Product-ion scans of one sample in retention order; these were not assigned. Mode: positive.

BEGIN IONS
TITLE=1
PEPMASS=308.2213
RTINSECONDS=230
308.218 100
272.166 29
109.066 27
137.061 24
291.123 23
121.026 21
271.111 21
261.248 21
165.120 20
193.122 20
274.196 20
263.205 20
290.205 20
238.089 19
291.206 19
147.080 19
287.063 19
180.129 17
179.127 16
220.081 16
163.105 15
149.040 14
249.143 14
271.157 14
293.178 13
151.112 13
171.019 13
290.868 12
END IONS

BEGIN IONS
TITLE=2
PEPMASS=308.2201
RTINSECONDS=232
308.217 100
221.070 61
236.194 60
290.258 51
174.121 48
149.093 41
289.128 41
290.194 36
267.080 34
285.110 33
289.182 31
237.019 27
292.192 27
274.170 25
163.102 12
248.077 11
144.830 5
259.897 5
END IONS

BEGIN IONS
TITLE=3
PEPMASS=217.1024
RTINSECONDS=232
152.118 100
217.104 55
183.103 50
85.026 35
165.130 35
204.075 35
121.061 32
99.043 31
197.118 30
133.923 29
159.038 28
138.064 19
END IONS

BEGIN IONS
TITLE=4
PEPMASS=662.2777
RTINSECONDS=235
209.079 100
209.127 38
303.129 37
449.238 37
191.067 34
638.316 34
163.054 32
121.070 31
161.058 31
313.102 31
220.076 30
513.500 30
649.576 30
210.094 29
587.127 29
386.144 28
620.135 28
86.060 27
162.079 27
418.161 27
464.029 27
181.049 26
243.072 26
323.139 25
561.554 25
181.089 25
207.105 25
401.137 25
END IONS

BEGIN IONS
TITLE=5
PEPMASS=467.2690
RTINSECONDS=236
467.271 100
293.206 44
251.178 41
123.119 37
193.127 37
221.076 35
465.238 33
409.204 31
160.053 31
319.170 30
453.230 30
442.157 29
465.293 29
125.090 28
137.089 28
255.030 28
249.109 27
331.128 27
345.098 27
449.280 27
347.125 26
450.224 26
239.117 25
227.039 24
269.167 24
189.115 24
430.246 24
439.165 23
END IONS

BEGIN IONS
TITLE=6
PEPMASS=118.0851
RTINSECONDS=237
118.084 100
98.952 26
83.597 26
END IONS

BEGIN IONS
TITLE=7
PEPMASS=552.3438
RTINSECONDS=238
89.060 100
177.185 63
376.191 59
329.867 58
219.107 54
527.486 52
549.308 52
300.122 50
550.240 50
246.268 48
373.167 48
327.093 47
350.195 47
487.884 47
265.154 46
424.185 45
499.288 45
301.104 44
536.302 44
297.980 43
352.289 43
491.113 43
289.801 43
285.016 40
355.066 40
493.260 40
184.078 39
409.803 38
END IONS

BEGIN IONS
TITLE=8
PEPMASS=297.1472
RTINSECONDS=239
279.138 100
280.141 69
137.115 66
267.077 62
95.080 51
289.102 51
194.068 50
100.037 46
201.177 45
261.126 45
264.165 45
282.802 45
135.081 45
251.109 45
270.898 45
209.118 44
247.971 44
125.093 43
193.056 43
238.086 43
249.037 42
273.046 41
81.072 40
163.151 39
182.131 39
197.054 39
219.157 39
237.084 38
END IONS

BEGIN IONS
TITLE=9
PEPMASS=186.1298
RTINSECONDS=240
163.115 100
181.126 85
145.098 29
128.061 26
163.965 24
151.998 21
155.072 21
180.020 17
128.092 7
163.174 4
END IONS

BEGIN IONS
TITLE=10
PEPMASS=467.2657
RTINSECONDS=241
245.134 100
467.272 85
275.132 65
233.130 62
258.243 58
393.210 56
429.175 56
451.267 54
449.267 51
374.166 50
367.215 49
399.089 48
431.230 48
143.070 47
225.144 47
271.170 47
267.054 46
215.134 45
243.168 45
268.092 45
307.210 44
140.068 43
211.144 43
261.130 43
286.320 43
98.092 42
176.155 42
243.072 42
END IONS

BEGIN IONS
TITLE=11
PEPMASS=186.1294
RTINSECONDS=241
163.117 100
146.106 40
181.115 36
153.086 32
150.136 31
133.970 30
109.064 27
169.121 27
143.993 19
END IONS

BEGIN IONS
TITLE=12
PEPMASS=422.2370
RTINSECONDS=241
387.210 100
403.261 73
231.122 72
227.128 61
341.129 53
125.091 50
185.118 47
237.108 45
385.223 45
344.847 44
181.094 43
405.257 43
247.164 42
241.145 40
193.128 38
236.090 38
334.839 38
125.059 37
207.062 37
351.241 37
182.933 36
133.097 35
187.098 34
224.075 34
195.066 32
209.078 32
269.170 32
275.198 32
END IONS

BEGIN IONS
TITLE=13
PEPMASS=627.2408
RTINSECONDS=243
389.188 100
209.083 79
392.131 70
624.315 68
279.163 67
231.062 59
517.426 55
385.116 54
210.085 53
417.152 52
181.048 51
223.998 51
359.109 51
416.158 51
426.272 51
407.076 50
596.150 48
151.071 47
193.082 47
309.084 47
247.124 46
356.068 45
387.151 45
417.100 45
143.075 45
173.056 45
287.245 45
383.086 45
END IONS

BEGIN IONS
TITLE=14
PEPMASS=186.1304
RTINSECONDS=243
181.122 100
135.081 54
100.061 49
168.112 44
154.051 42
145.108 41
149.086 35
141.051 33
163.114 30
186.127 26
END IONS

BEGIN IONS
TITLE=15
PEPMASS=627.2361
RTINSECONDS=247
209.079 100
505.182 72
277.167 69
191.068 68
392.119 67
208.084 65
151.080 64
575.337 60
233.100 57
276.079 54
411.197 53
587.975 53
313.214 52
339.127 52
412.210 52
427.126 52
385.229 51
322.100 49
482.162 48
205.081 48
165.051 47
121.061 46
296.058 46
314.197 46
210.094 45
625.394 45
443.086 44
181.088 43
END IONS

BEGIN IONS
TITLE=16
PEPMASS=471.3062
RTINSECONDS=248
307.133 100
334.109 81
317.125 76
331.186 74
231.110 66
379.120 66
241.216 65
173.008 64
309.145 64
368.218 62
455.224 62
260.183 61
357.258 61
119.044 60
229.156 59
401.177 59
323.121 58
420.256 56
162.074 55
257.161 55
469.186 55
95.050 54
227.150 51
344.246 51
469.281 51
399.232 50
421.259 50
211.115 49
END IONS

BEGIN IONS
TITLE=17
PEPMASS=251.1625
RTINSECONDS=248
235.089 100
155.141 96
181.110 90
194.132 74
245.044 66
189.164 64
233.121 63
205.164 62
106.064 59
215.108 52
196.117 49
END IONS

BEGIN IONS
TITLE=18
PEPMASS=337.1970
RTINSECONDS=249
337.202 100
189.088 62
122.840 50
222.079 49
320.155 49
99.077 46
335.170 44
285.177 38
311.056 37
125.062 33
329.192 32
139.887 25
127.066 21
308.123 19
293.720 5
END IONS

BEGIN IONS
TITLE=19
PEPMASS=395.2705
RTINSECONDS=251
118.086 100
118.057 41
109.097 36
379.296 32
154.042 31
128.040 29
221.153 29
172.005 28
379.248 28
137.061 27
205.116 27
278.181 27
125.093 26
141.056 26
357.249 25
393.255 24
267.154 24
377.333 24
190.112 23
141.089 23
209.124 23
96.061 21
155.092 21
120.954 20
163.075 20
262.110 20
261.117 19
377.036 18
END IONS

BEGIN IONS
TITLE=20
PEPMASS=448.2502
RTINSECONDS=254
227.127 100
413.221 74
149.062 47
261.104 40
415.218 32
241.154 28
123.080 27
243.126 27
211.124 25
431.250 25
433.253 24
131.029 24
138.097 24
385.920 23
189.112 23
125.096 22
429.241 22
413.280 22
292.121 21
154.093 21
221.062 21
279.117 20
356.717 20
267.149 20
183.090 20
221.147 19
428.241 19
168.076 18
END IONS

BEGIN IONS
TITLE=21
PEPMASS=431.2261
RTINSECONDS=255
227.122 100
413.217 93
413.262 63
107.086 59
244.129 59
265.174 53
243.122 52
359.143 48
123.080 48
195.097 48
195.064 47
227.165 45
396.243 45
145.101 45
165.089 44
211.131 44
388.047 44
125.093 43
141.089 43
180.081 43
261.098 43
293.073 42
203.145 42
217.063 42
341.214 39
431.232 39
135.083 38
415.109 38
END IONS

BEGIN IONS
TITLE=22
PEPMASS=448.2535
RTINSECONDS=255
227.125 100
413.218 48
99.081 43
251.126 43
414.220 37
209.187 37
243.124 34
144.116 34
284.107 33
157.099 32
189.110 32
97.099 31
235.172 31
293.233 31
189.151 31
169.113 30
439.908 30
327.244 29
135.079 28
245.131 28
262.120 26
311.220 26
446.270 26
317.093 25
393.250 25
412.250 25
349.244 25
413.272 25
END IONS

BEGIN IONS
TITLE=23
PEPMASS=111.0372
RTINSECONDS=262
100.032 100
88.023 98
108.027 65
105.019 58
100.011 54
109.035 54
102.029 53
79.016 52
97.027 52
99.014 51
90.008 48
87.001 48
111.039 42
96.008 41
99.944 33
103.115 18
END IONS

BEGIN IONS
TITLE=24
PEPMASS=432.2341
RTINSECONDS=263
227.125 100
413.227 63
229.126 57
377.253 57
416.230 57
245.137 55
342.239 53
227.171 52
373.244 51
194.087 50
197.020 50
266.152 50
221.082 49
352.128 49
379.201 49
208.066 48
288.932 48
213.106 47
381.244 47
165.061 46
125.097 45
171.095 45
161.055 44
296.165 44
304.966 44
216.139 43
139.049 43
156.111 42
END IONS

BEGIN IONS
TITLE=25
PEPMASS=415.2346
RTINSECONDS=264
415.234 100
353.196 63
125.099 56
97.094 50
151.107 44
143.101 43
209.155 43
245.193 41
399.220 41
99.043 39
167.064 39
189.108 39
227.168 39
173.079 39
354.108 39
329.824 38
336.216 37
353.151 37
291.214 36
109.064 33
381.228 33
193.152 33
227.125 33
209.129 31
324.230 31
365.241 31
364.660 31
230.120 30
END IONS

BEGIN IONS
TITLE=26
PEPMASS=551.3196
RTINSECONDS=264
551.312 100
337.110 85
549.298 76
340.094 66
465.211 61
291.116 59
91.052 56
175.082 54
549.366 54
228.062 52
425.300 52
491.267 52
349.161 51
146.067 50
267.080 50
109.097 49
505.302 49
526.993 48
110.032 47
165.132 47
504.253 47
218.092 46
470.328 46
535.327 46
403.142 45
497.295 45
533.328 45
334.199 44
END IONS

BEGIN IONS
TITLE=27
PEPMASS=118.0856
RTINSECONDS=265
118.084 100
85.818 13
END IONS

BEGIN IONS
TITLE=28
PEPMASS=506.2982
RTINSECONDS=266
471.260 100
246.140 88
504.303 74
245.131 72
227.127 51
432.004 49
301.070 48
359.334 48
469.332 48
239.126 47
261.113 46
135.080 45
404.105 42
209.150 41
250.180 41
273.150 40
469.285 40
329.178 38
360.160 38
391.222 38
467.306 38
506.297 38
147.126 37
409.236 37
301.162 36
465.010 36
162.061 35
248.908 35
END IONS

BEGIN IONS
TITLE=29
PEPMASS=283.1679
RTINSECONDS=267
107.048 100
283.166 61
189.129 23
94.857 12
133.067 12
237.118 11
108.048 10
136.120 10
209.112 10
159.196 10
190.131 10
75.093 9
218.072 9
143.041 9
163.110 8
243.227 8
265.145 8
123.040 8
168.068 8
217.195 7
147.077 7
241.985 6
191.105 6
267.152 5
189.167 5
204.999 4
END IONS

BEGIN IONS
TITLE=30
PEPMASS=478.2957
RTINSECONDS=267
245.119 100
149.134 93
220.147 93
443.278 89
261.104 86
219.145 85
256.066 83
287.094 83
99.085 81
173.128 78
329.167 76
198.079 74
238.098 68
415.251 68
137.061 67
402.206 65
462.286 65
168.112 64
423.220 62
461.237 62
224.182 61
408.124 61
285.117 58
387.159 56
471.066 56
177.064 54
423.130 54
275.195 53
END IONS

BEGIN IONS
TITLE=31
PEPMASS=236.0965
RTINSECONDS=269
236.100 100
197.057 45
227.061 42
159.068 40
97.095 29
209.041 28
229.936 22
END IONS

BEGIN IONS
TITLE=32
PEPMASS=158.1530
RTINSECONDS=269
158.152 100
102.094 22
85.067 19
123.053 19
95.082 19
90.971 17
97.057 9
133.136 2
END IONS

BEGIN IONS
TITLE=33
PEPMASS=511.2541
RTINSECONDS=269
143.110 100
165.126 93
223.094 92
137.057 88
309.094 88
139.117 85
415.271 85
473.113 85
279.133 84
147.112 82
209.153 82
322.086 78
496.170 78
335.178 77
437.247 76
477.342 76
429.200 73
185.129 72
282.120 70
481.277 70
430.234 69
449.803 68
455.220 68
293.141 66
323.182 66
393.230 66
442.229 66
509.485 66
END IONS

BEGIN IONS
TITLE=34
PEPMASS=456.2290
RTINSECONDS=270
456.227 100
418.270 36
153.096 34
421.247 32
437.139 30
132.115 30
400.230 27
140.066 24
267.107 24
335.211 23
193.119 22
425.308 22
256.196 21
339.131 21
352.263 21
452.357 21
257.104 20
255.119 19
229.114 19
313.039 19
388.267 19
194.775 18
206.053 18
328.403 17
420.183 17
353.133 16
423.281 15
360.893 14
END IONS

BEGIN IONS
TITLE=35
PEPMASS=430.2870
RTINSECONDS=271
415.220 100
397.221 67
227.135 53
160.050 47
125.095 47
133.064 46
249.109 46
337.204 46
365.127 46
245.133 45
325.886 45
127.082 44
137.096 43
143.122 41
143.103 41
181.123 39
206.062 39
393.272 39
294.146 38
374.312 37
184.097 36
225.144 36
99.077 35
251.168 34
375.223 34
165.094 33
358.269 33
171.102 32
END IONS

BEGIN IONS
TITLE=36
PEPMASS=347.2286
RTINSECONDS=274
293.206 100
295.223 96
173.119 88
211.133 84
332.015 79
294.216 73
87.070 66
345.161 65
125.093 64
329.197 61
311.188 60
81.029 56
169.085 55
194.115 53
268.140 52
287.350 52
313.246 51
177.050 50
296.236 50
329.246 48
121.068 47
190.125 47
311.221 47
243.007 46
212.144 44
324.219 42
277.224 41
97.093 40
END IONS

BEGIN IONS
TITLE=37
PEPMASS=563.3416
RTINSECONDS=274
561.304 100
563.341 87
165.127 74
242.087 72
196.114 66
311.093 63
247.086 62
141.094 61
337.197 58
487.116 56
506.666 56
351.129 55
421.667 55
163.103 54
449.287 53
257.117 52
398.816 52
465.336 52
475.286 50
211.118 49
227.141 48
143.044 47
323.100 47
365.226 46
527.299 46
561.336 46
446.293 45
329.167 43
END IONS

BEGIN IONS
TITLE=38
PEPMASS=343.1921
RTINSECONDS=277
163.075 100
209.193 59
307.189 59
239.167 50
105.037 48
247.161 48
303.191 48
323.198 47
275.046 46
307.211 43
135.118 42
137.066 41
291.978 38
235.178 37
283.089 35
300.125 35
227.132 35
300.915 35
151.107 34
216.124 33
311.170 33
240.238 32
121.057 32
301.066 32
133.103 30
175.156 28
93.067 26
195.122 26
END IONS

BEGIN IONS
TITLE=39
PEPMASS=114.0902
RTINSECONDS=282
114.091 100
114.122 32
114.053 13
113.930 12
END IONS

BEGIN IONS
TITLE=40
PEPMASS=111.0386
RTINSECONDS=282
89.019 100
87.005 92
79.019 78
105.011 78
END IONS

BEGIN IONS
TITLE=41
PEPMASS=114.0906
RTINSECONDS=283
114.089 100
92.551 17
103.500 10
90.018 5
END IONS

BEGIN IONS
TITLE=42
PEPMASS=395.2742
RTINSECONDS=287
133.083 100
345.253 88
94.076 81
250.192 79
393.234 79
379.201 73
191.174 72
337.189 69
80.948 68
115.053 68
165.130 67
377.221 67
351.207 64
193.086 63
139.105 61
169.121 61
275.155 61
207.093 60
333.858 60
204.151 59
343.258 59
353.928 59
324.101 57
371.161 55
376.241 55
377.804 52
273.147 51
281.176 51
END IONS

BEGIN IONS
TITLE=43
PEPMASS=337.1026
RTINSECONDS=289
337.100 100
249.087 48
314.997 38
319.284 38
169.191 35
183.106 33
304.151 32
279.090 31
293.138 31
203.130 30
239.238 29
126.131 27
107.088 26
115.074 26
223.133 26
121.101 26
319.195 25
123.082 24
318.936 23
295.142 19
300.194 18
293.172 17
335.247 13
320.906 12
155.050 10
208.007 4
END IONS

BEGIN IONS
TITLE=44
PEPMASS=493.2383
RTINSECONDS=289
119.085 100
493.233 81
325.176 63
357.336 51
121.099 48
209.081 46
261.104 46
279.143 44
449.242 44
491.256 44
165.048 43
357.231 43
143.103 41
284.080 41
229.048 41
359.210 41
182.122 40
211.147 40
321.173 39
455.309 36
491.302 35
183.138 34
306.137 34
95.087 33
139.075 33
308.197 32
437.256 32
140.066 31
END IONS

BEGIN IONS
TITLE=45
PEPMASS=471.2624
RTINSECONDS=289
435.282 100
213.148 61
283.166 59
469.173 58
452.327 57
140.068 56
153.091 56
154.084 55
427.011 55
451.271 55
189.112 53
245.140 52
291.147 50
372.871 48
393.234 48
159.101 45
295.170 45
468.265 45
423.240 44
229.123 43
183.108 42
227.123 42
453.254 42
246.143 40
267.162 40
451.217 40
175.111 39
251.203 39
END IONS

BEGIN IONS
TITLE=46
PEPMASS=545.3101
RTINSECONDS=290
507.387 100
509.337 61
210.123 60
479.151 60
153.125 57
515.800 53
525.397 51
511.306 50
236.163 50
347.003 50
471.346 49
259.065 48
363.219 46
479.321 46
118.083 45
163.103 45
470.151 45
323.182 44
419.214 44
306.082 43
392.095 43
542.313 43
213.118 43
155.097 42
274.203 42
340.050 42
498.799 42
427.270 41
END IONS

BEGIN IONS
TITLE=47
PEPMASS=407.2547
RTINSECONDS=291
184.072 100
118.088 87
172.104 78
220.128 77
237.176 76
217.151 73
323.246 73
363.135 73
255.157 71
359.240 71
405.182 71
348.890 70
405.227 70
331.711 68
350.898 67
193.042 61
371.203 60
201.143 58
247.108 58
370.170 58
251.206 57
370.097 56
161.128 52
179.069 49
189.082 48
245.140 48
307.192 48
405.124 48
END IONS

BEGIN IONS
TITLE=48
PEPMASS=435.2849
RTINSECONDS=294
435.286 100
139.047 49
353.065 17
433.201 15
338.893 13
433.256 13
377.197 13
433.307 13
279.236 13
315.201 13
121.037 13
356.056 13
417.209 13
418.284 12
110.105 12
254.957 12
399.208 12
396.084 12
123.040 11
364.223 11
295.180 11
161.095 11
249.165 11
432.252 11
140.070 11
291.160 11
76.075 10
267.106 10
END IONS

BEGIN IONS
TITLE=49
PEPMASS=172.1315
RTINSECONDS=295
109.099 100
167.949 100
148.979 98
125.055 89
99.043 73
93.065 64
152.948 61
110.978 55
81.052 42
104.884 14
END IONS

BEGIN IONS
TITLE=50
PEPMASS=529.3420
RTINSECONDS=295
529.346 100
462.090 50
461.330 40
274.147 38
151.112 37
495.330 34
157.089 32
352.960 32
225.186 31
265.134 31
493.313 31
127.070 31
434.304 31
527.312 30
185.096 29
263.147 29
199.093 29
399.292 29
149.090 28
477.298 28
357.246 28
492.254 28
128.040 27
318.159 27
283.136 26
317.007 26
394.271 26
455.338 26
END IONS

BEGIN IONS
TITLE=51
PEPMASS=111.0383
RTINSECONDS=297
79.018 100
99.012 91
96.045 90
111.041 85
END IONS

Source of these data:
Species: Homo sapiens
Instrument: maXis
Time: week 9
Clinical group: healthy
Material: skin swab, Foot
Treatment: personal products resumed
Method: C18 positive ESI, maXis Q-TOF
Project: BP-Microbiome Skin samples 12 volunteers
